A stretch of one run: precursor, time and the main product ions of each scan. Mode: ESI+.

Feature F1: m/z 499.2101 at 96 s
104.1063 (10%)
105.1102 (5%)
124.9987 (7%)
184.0722 (100%)
185.0762 (53%)
186.0766 (44%)
187.0795 (6%)
314.2783 (4%)
315.2801 (7%)
421.2563 (3%)
478.3315 (3%)
480.3338 (42%)
481.3370 (15%)
496.3364 (5%)

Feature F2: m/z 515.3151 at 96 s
104.1074 (10%)
133.0857 (5%)
177.1110 (5%)
240.0975 (3%)
283.1758 (4%)
313.2730 (4%)
327.2010 (50%)
449.1996 (4%)
478.2625 (4%)
478.3287 (14%)
495.3909 (10%)
499.3496 (5%)
512.4159 (100%)
515.3110 (5%)

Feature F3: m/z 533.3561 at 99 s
184.0727 (91%)
504.3440 (8%)
522.3542 (100%)
531.6378 (4%)

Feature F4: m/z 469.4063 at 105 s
89.0594 (13%)
133.0847 (27%)
134.0879 (8%)
177.1104 (13%)
178.1138 (6%)
195.1212 (3%)
239.1475 (4%)
283.1739 (100%)
284.1771 (84%)
451.3601 (8%)
452.3644 (46%)

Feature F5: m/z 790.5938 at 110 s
133.0847 (3%)
177.1110 (3%)
547.3310 (6%)
591.3559 (12%)
746.5592 (31%)
773.5580 (1%)
790.5869 (100%)

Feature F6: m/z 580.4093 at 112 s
184.0725 (16%)
504.3451 (6%)
522.3555 (100%)
572.3708 (24%)
580.4085 (9%)

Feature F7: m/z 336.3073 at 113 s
89.0599 (20%)
133.0852 (7%)
151.0956 (100%)
319.2853 (34%)
325.2112 (18%)

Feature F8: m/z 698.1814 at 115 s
521.1375 (10%)
594.1684 (10%)
612.1816 (3%)
619.1805 (3%)
619.4379 (65%)
626.1584 (3%)
638.1606 (6%)
656.1689 (100%)
698.1772 (55%)

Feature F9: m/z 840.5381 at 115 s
521.1381 (13%)
594.1685 (12%)
612.1745 (3%)
619.4399 (7%)
626.1557 (5%)
656.1678 (100%)
698.1799 (33%)
840.5416 (39%)

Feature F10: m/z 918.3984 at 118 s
510.3541 (8%)
521.1396 (3%)
532.3340 (3%)
575.4110 (85%)
594.1691 (5%)
638.1549 (3%)
656.1677 (74%)
918.3967 (100%)

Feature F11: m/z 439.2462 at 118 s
119.0874 (6%)
133.0650 (8%)
133.0987 (4%)
135.0815 (15%)
149.0946 (6%)
161.1314 (11%)
173.0950 (4%)
207.1014 (13%)
217.1226 (7%)
239.1499 (6%)
240.1515 (8%)
263.1283 (12%)
267.2880 (6%)
267.3005 (6%)
319.1953 (34%)
337.2041 (100%)
355.2148 (11%)
379.2142 (14%)
379.2477 (9%)
422.3617 (5%)
422.3945 (4%)
439.2492 (87%)

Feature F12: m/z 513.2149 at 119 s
124.9991 (4%)
184.0725 (54%)
185.0757 (18%)
186.0757 (6%)
328.2919 (4%)
457.1513 (31%)
493.3471 (20%)
495.3537 (4%)
511.3574 (100%)
513.2176 (9%)

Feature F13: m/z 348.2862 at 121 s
62.0633 (2%)
62.0699 (11%)
81.0667 (2%)
119.0833 (3%)
173.1284 (4%)
220.1424 (8%)
235.1442 (27%)
331.1446 (29%)
348.2851 (100%)

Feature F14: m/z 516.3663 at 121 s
124.9989 (7%)
184.0723 (100%)
327.2884 (10%)
457.2904 (8%)
492.3432 (20%)
510.3533 (43%)
516.3612 (20%)

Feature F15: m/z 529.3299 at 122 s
86.1015 (3%)
104.1073 (15%)
133.0839 (4%)
134.0877 (5%)
184.0728 (25%)
327.2877 (19%)
328.2061 (7%)
329.2033 (14%)
330.2061 (11%)
413.2612 (4%)
433.2064 (4%)
433.2701 (8%)
451.2201 (4%)
457.2881 (67%)
463.2132 (4%)
492.3427 (54%)
510.3566 (60%)
516.3634 (100%)
529.3226 (11%)

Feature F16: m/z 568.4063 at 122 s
184.0726 (16%)
489.2354 (4%)
492.3440 (5%)
510.3543 (100%)
531.2744 (7%)
548.3125 (9%)
548.3674 (23%)
568.4089 (10%)

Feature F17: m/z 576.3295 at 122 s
88.1125 (3%)
119.0848 (34%)
133.0633 (8%)
184.0724 (13%)
263.1266 (8%)
307.1173 (3%)
397.2008 (9%)
411.1786 (5%)
492.3425 (8%)
510.3539 (100%)
531.2721 (62%)
548.3070 (6%)
548.3714 (6%)
568.4067 (4%)
576.3293 (96%)

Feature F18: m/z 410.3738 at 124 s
59.0618 (32%)
335.2926 (7%)
352.3200 (10%)
369.2083 (7%)
374.2153 (6%)
374.3033 (100%)
375.2485 (4%)
393.3037 (3%)
410.3712 (42%)

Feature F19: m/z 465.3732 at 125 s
133.0851 (18%)
147.0226 (11%)
161.0941 (11%)
171.1342 (18%)
177.1100 (37%)
213.0517 (23%)
225.0658 (9%)
235.1469 (22%)
259.0121 (37%)
283.1732 (59%)
352.3138 (11%)
357.2841 (17%)
369.2093 (29%)
374.3041 (81%)
387.2248 (23%)
392.1724 (26%)
410.2172 (16%)
410.2696 (40%)
410.3356 (26%)
410.3715 (100%)
448.2299 (90%)
448.3401 (10%)

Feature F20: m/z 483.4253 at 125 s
89.0600 (17%)
90.0632 (3%)
133.0853 (29%)
134.0890 (9%)
177.1112 (14%)
178.1147 (7%)
195.1227 (3%)
239.1484 (4%)
283.1752 (100%)
284.1786 (92%)
466.3824 (49%)

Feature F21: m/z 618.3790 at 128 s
88.0761 (1%)
88.1130 (24%)
119.0851 (1%)
531.2744 (4%)
559.1682 (1%)
589.3276 (8%)
618.3788 (100%)

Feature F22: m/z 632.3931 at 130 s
102.1275 (17%)
553.2552 (28%)
569.2292 (100%)
616.1744 (3%)
632.3917 (43%)

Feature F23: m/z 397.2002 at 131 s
119.0845 (40%)
135.0818 (4%)
147.0202 (5%)
175.0171 (11%)
195.1219 (7%)
263.1259 (6%)
296.1915 (4%)
313.2077 (11%)
314.2081 (16%)
317.1786 (4%)
321.0344 (18%)
331.2157 (23%)
332.2167 (18%)
352.3228 (6%)
377.0912 (39%)
377.1962 (5%)
377.2645 (100%)
377.3066 (5%)
377.3244 (6%)
380.2840 (4%)
380.3232 (6%)
397.1997 (38%)

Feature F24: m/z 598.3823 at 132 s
119.0853 (9%)
133.0638 (5%)
263.1273 (23%)
307.1173 (5%)
397.2020 (14%)
411.1788 (6%)
531.2750 (93%)
576.3312 (100%)
581.2424 (4%)
598.3884 (17%)

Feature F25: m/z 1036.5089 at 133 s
119.0848 (4%)
397.2010 (6%)
411.1793 (3%)
503.3067 (10%)
531.2733 (100%)
548.2994 (45%)
716.5513 (58%)
1036.5117 (33%)

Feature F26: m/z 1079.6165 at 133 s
119.0848 (5%)
397.2003 (6%)
398.2040 (3%)
411.1797 (3%)
531.2737 (100%)
532.2774 (80%)
546.3520 (11%)
547.3551 (18%)
548.3005 (37%)
548.3555 (14%)
549.3034 (33%)
549.3599 (5%)
1036.5046 (5%)

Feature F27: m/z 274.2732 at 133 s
71.0516 (2%)
173.1241 (6%)
175.1449 (11%)
215.1488 (3%)
239.1611 (13%)
257.1682 (14%)
257.2440 (3%)
274.2734 (100%)

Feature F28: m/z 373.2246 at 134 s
81.0738 (5%)
95.0840 (5%)
123.1184 (4%)
245.2269 (8%)
246.2278 (15%)
263.2356 (11%)
264.2401 (40%)
274.2730 (9%)
282.2431 (11%)
295.1971 (7%)
301.2099 (100%)
301.2618 (7%)
313.2032 (5%)
319.2383 (4%)
331.2158 (16%)
338.2794 (32%)
338.3212 (7%)
339.2837 (4%)
356.1206 (4%)
356.2895 (25%)
359.2562 (4%)
373.2270 (19%)

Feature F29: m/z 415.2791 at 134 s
119.0845 (6%)
295.1942 (12%)
313.2046 (68%)
331.2145 (76%)
349.2262 (4%)
355.2151 (11%)
373.2264 (21%)
373.2572 (6%)
399.3083 (100%)
401.2654 (49%)
401.3138 (32%)
415.2823 (91%)

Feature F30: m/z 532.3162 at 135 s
104.1076 (6%)
119.0848 (57%)
120.0883 (19%)
133.0639 (9%)
134.0680 (4%)
146.9823 (3%)
184.0726 (6%)
263.1272 (3%)
308.1183 (3%)
313.2012 (4%)
327.2952 (4%)
331.2144 (4%)
397.1973 (3%)
398.2036 (6%)
412.1856 (4%)
415.2799 (6%)
455.1342 (32%)
473.2629 (46%)
493.3511 (4%)
511.1976 (100%)
511.3554 (33%)

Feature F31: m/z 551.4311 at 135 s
119.0851 (29%)
120.0890 (15%)
133.0645 (9%)
134.0682 (5%)
238.1656 (6%)
264.1283 (5%)
295.1867 (4%)
313.2053 (21%)
327.2881 (6%)
331.2172 (22%)
398.2036 (6%)
412.1813 (5%)
455.1328 (12%)
473.2633 (64%)
511.1985 (33%)
511.3597 (11%)
511.3790 (5%)
532.2775 (100%)
532.3367 (96%)
532.3843 (8%)
534.2861 (70%)
551.4319 (21%)

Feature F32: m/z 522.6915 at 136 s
184.0726 (16%)
313.2057 (7%)
331.2138 (13%)
355.2820 (100%)

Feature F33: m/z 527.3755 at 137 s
89.0618 (1%)
104.1056 (2%)
124.9999 (3%)
133.0812 (3%)
184.0717 (37%)
185.0757 (25%)
186.0782 (27%)
187.0820 (5%)
313.2148 (2%)
327.2006 (2%)
328.2092 (8%)
355.2829 (10%)
443.3572 (2%)
454.1188 (2%)
457.1553 (14%)
504.3325 (2%)
509.3680 (4%)
509.3919 (3%)
510.1854 (7%)
522.3575 (37%)
523.3676 (3%)
527.3794 (100%)

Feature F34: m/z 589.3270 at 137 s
59.0625 (17%)
146.9811 (6%)
341.3046 (23%)
487.2796 (45%)
546.3522 (62%)
589.3285 (100%)

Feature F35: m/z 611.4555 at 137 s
184.0732 (4%)
313.2067 (4%)
331.2153 (5%)
341.3071 (3%)
487.2793 (13%)
524.3711 (10%)
546.3536 (16%)
551.4286 (5%)
589.3267 (87%)
589.4290 (100%)
611.4494 (3%)

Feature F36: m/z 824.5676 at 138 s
415.2527 (8%)
487.2892 (4%)
544.6182 (4%)
546.3556 (19%)
573.4186 (10%)
611.4728 (3%)
616.1741 (17%)
628.4966 (28%)
661.2950 (4%)
693.4526 (37%)
721.1671 (6%)
721.3667 (6%)
721.4489 (6%)
721.5087 (100%)
824.5739 (27%)

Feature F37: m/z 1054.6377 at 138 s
184.0725 (6%)
524.3712 (100%)
546.3538 (8%)
628.4987 (6%)
693.4600 (4%)
721.5080 (12%)
824.5696 (7%)
1054.6428 (17%)

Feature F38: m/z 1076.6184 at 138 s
184.0735 (5%)
524.3706 (100%)
546.3531 (55%)
721.5067 (3%)
824.5828 (3%)
1054.6364 (11%)
1054.7416 (6%)
1076.6184 (17%)

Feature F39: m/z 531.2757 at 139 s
119.0851 (61%)
133.0643 (13%)
135.0801 (2%)
235.1475 (3%)
243.1022 (2%)
263.1275 (9%)
279.1209 (3%)
307.1182 (6%)
342.3109 (3%)
383.1987 (48%)
383.3298 (17%)
397.2004 (8%)
411.1783 (8%)
471.2985 (3%)
472.3083 (13%)
531.2739 (100%)

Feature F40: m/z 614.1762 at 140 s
133.0858 (6%)
177.1117 (4%)
371.2272 (37%)
526.3757 (4%)
555.1672 (8%)
567.4444 (4%)
584.4723 (100%)
614.1807 (61%)

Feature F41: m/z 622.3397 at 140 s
104.1070 (3%)
477.2278 (3%)
498.1501 (3%)
506.2905 (6%)
557.1624 (23%)
562.3175 (7%)
616.1766 (100%)
622.3390 (88%)

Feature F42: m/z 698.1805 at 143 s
133.0851 (5%)
177.1118 (5%)
283.1756 (3%)
327.2007 (48%)
521.1409 (8%)
523.4191 (9%)
540.4468 (100%)
546.3538 (5%)
594.1677 (9%)
656.1696 (79%)
698.1815 (32%)

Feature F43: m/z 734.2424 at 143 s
521.1369 (4%)
540.4494 (4%)
546.3521 (5%)
594.1710 (4%)
616.1769 (100%)
656.1696 (29%)
674.2320 (17%)
676.2314 (4%)
698.1810 (11%)

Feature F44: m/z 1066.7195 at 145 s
506.3579 (4%)
524.3702 (46%)
1047.7345 (100%)
1066.7112 (58%)

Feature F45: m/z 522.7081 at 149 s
88.1122 (3%)
104.1063 (9%)
124.9996 (4%)
133.0858 (5%)
177.1121 (6%)
184.0724 (77%)
258.1107 (3%)
283.1748 (61%)
339.2895 (3%)
341.3052 (3%)
403.2141 (5%)
477.2309 (18%)
478.2280 (3%)
479.3956 (18%)
495.2408 (4%)
496.3385 (12%)
496.4203 (100%)
504.3444 (18%)
506.3576 (11%)

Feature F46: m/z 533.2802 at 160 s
119.0852 (23%)
120.0878 (7%)
133.0642 (9%)
263.1269 (11%)
397.2000 (9%)
411.1780 (7%)
413.3221 (4%)
531.2735 (100%)
533.2791 (22%)

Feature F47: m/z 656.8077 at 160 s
526.1810 (4%)
527.1832 (8%)
531.2712 (5%)
581.2404 (11%)
582.2437 (8%)
583.2474 (34%)
584.2483 (6%)
637.3030 (36%)
638.3058 (6%)
639.3098 (100%)
640.3124 (25%)
654.3307 (6%)

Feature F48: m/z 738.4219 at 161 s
102.0914 (4%)
102.1275 (24%)
525.1764 (2%)
581.2393 (9%)
637.3038 (35%)
659.2819 (4%)
684.3647 (3%)
695.3556 (58%)
736.2772 (2%)
738.4166 (100%)

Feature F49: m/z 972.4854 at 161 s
581.2415 (14%)
637.3019 (100%)
638.3101 (16%)
654.3293 (33%)
655.3329 (4%)
972.4812 (23%)

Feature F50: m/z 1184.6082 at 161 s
397.2001 (5%)
531.2735 (100%)
548.2989 (9%)
581.2411 (7%)
637.3035 (31%)
638.3048 (4%)
654.3298 (3%)
1184.5992 (41%)

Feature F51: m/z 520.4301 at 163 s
95.0861 (3%)
104.1063 (4%)
137.1307 (5%)
149.0960 (3%)
173.1315 (4%)
184.0724 (36%)
205.1567 (5%)
209.1542 (4%)
223.1680 (13%)
251.2001 (21%)
261.2206 (5%)
279.2309 (100%)
321.0308 (4%)
377.0894 (9%)
433.1544 (14%)
467.3881 (7%)
485.4012 (6%)
502.3302 (14%)
503.2321 (19%)
503.3094 (6%)
503.4093 (53%)
520.4359 (50%)

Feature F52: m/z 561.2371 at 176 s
159.0797 (9%)
175.0154 (3%)
483.1930 (10%)
502.3011 (4%)
539.2553 (78%)
539.3909 (3%)
556.2708 (5%)
556.4359 (4%)
561.2382 (100%)

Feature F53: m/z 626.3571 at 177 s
88.1127 (10%)
557.1630 (21%)
616.1768 (100%)
626.3589 (39%)

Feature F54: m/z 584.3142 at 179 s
159.0797 (26%)
175.0154 (5%)
231.0780 (6%)
253.1214 (4%)
313.3217 (6%)
483.1921 (15%)
539.2542 (92%)
584.3126 (100%)

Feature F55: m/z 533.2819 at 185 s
119.0853 (28%)
120.0885 (16%)
121.0914 (3%)
133.0640 (5%)
134.0676 (4%)
135.0749 (2%)
236.1501 (1%)
237.1571 (1%)
263.1265 (3%)
264.1303 (4%)
265.1329 (3%)
308.1203 (2%)
309.1227 (2%)
398.2037 (3%)
399.2060 (5%)
412.1835 (2%)
413.1865 (4%)
446.2869 (1%)
533.2789 (100%)

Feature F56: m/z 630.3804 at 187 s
100.1120 (3%)
165.0900 (24%)
431.3877 (100%)
531.2742 (8%)
569.2309 (4%)
607.4185 (17%)
624.4449 (55%)
624.4873 (3%)

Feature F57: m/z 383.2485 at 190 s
323.2243 (12%)
341.2352 (100%)
359.2451 (70%)
367.2808 (64%)
383.2538 (63%)

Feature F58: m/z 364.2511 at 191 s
253.2514 (21%)
255.2597 (3%)
271.2625 (7%)
326.2703 (3%)
327.2887 (100%)
329.2939 (12%)
341.2349 (8%)
345.2992 (40%)
347.3075 (8%)
351.3065 (7%)
359.2472 (3%)
362.3282 (4%)

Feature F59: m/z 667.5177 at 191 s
203.1424 (4%)
219.1740 (100%)
327.2194 (8%)
341.2356 (13%)
345.2326 (7%)
359.2460 (7%)
580.3798 (5%)
597.3982 (36%)
607.4957 (13%)
667.5179 (70%)

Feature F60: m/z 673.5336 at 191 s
219.1753 (4%)
327.2204 (7%)
329.2423 (100%)
341.2352 (12%)
345.2301 (8%)
359.2464 (8%)
367.2816 (16%)
389.2652 (5%)
597.3997 (9%)
607.4980 (10%)
614.1819 (5%)
667.5149 (53%)
673.5342 (52%)

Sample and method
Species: Mus musculus
Preparation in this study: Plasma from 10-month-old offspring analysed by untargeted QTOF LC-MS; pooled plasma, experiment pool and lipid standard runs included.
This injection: material: plasma; treatment: maternal Mediterranean diet plus BPA; time: 10 months
Title: Metabolomics Workbench ST000670 - GNPS - Exposure to high fat diets and bisphenol
Accession: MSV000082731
